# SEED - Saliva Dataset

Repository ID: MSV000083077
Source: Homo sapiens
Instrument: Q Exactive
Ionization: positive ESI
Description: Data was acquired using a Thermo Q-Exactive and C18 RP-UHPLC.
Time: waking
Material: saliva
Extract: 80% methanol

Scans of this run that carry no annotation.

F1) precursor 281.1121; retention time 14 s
- 96.9218 (4.8);
- 112.8957 (100.0);
- 122.9245 (11.5);
- 164.9305 (7.7);
- 182.9026 (2.4);
- 196.8793 (8.0);
- 199.8027 (1.1);
- 212.8513 (26.6);
- 220.8571 (1.8);
- 238.8698 (2.4);
- 243.0123 (1.3);
- 264.0861 (5.9);
- 272.7378 (1.4);
- 281.1116 (11.8)

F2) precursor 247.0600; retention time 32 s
- 76.9419 (5.1);
- 83.0490 (6.0);
- 86.8675 (5.7);
- 122.0589 (7.3);
- 130.0866 (8.3);
- 151.0386 (6.7);
- 168.1028 (6.6);
- 183.1132 (8.8);
- 184.0948 (6.4);
- 187.1103 (7.8);
- 226.8932 (6.0);
- 247.0580 (100.0)

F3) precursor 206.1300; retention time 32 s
- 56.9653 (3.5);
- 81.0336 (5.5);
- 105.0699 (3.5);
- 133.0644 (3.9);
- 149.0599 (3.9);
- 160.0749 (4.1);
- 179.0699 (3.5);
- 188.0694 (4.0);
- 189.0539 (4.8);
- 189.1024 (7.8);
- 206.1308 (100.0)

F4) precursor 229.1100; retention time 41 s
- 52.9244 (38.6);
- 71.0414 (44.8);
- 86.0968 (63.1);
- 87.0654 (41.8);
- 108.9068 (42.2);
- 116.0706 (100.0);
- 146.8213 (55.4);
- 200.9182 (74.7)

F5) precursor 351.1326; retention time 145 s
- 70.0655 (3.4);
- 100.9910 (1.8);
- 119.0015 (2.3);
- 129.1022 (2.1);
- 157.0172 (1.8);
- 163.0272 (3.7);
- 177.0439 (10.2);
- 185.8962 (1.7);
- 189.0441 (2.1);
- 195.0542 (2.3);
- 203.0600 (6.9);
- 221.0701 (12.2);
- 247.0857 (8.5);
- 261.1012 (11.8);
- 279.1119 (6.9);
- 305.1266 (100.0);
- 306.1320 (4.3);
- 340.6834 (1.9)

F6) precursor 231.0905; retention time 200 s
- 56.9653 (9.0);
- 84.9599 (17.2);
- 85.9390 (2.0);
- 91.9115 (4.1);
- 102.9705 (2.7);
- 135.9222 (2.2);
- 174.8993 (2.2);
- 187.1108 (2.3);
- 192.9112 (11.8);
- 210.9212 (9.3);
- 213.0793 (42.2);
- 214.0853 (2.6);
- 229.1827 (2.3);
- 231.0902 (100.0)

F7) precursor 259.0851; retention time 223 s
- 57.0477 (5.5);
- 203.0587 (7.7);
- 241.0745 (54.0);
- 259.0853 (100.0)

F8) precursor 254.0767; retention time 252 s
- 76.9989 (5.4);
- 133.0645 (76.1);
- 231.0614 (40.7);
- 232.0825 (10.4);
- 254.0764 (100.0)

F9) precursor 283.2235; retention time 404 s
- 69.0705 (5.0);
- 69.9028 (4.3);
- 75.0227 (4.6);
- 83.0857 (4.8);
- 89.0598 (12.0);
- 95.0853 (5.9);
- 227.0832 (10.5);
- 237.9095 (6.7);
- 283.2245 (100.0)

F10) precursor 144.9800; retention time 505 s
- 62.9295 (16.9);
- 103.9555 (10.8);
- 121.9662 (100.0);
- 144.9821 (5.7)

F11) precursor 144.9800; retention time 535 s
- 62.9295 (17.7);
- 103.9556 (10.4);
- 121.9662 (100.0);
- 122.9696 (1.3);
- 144.9822 (5.5)

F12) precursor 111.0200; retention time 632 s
- 88.0043 (100.0);
- 89.0020 (27.8);
- 97.0096 (64.5);
- 106.0149 (4.9)
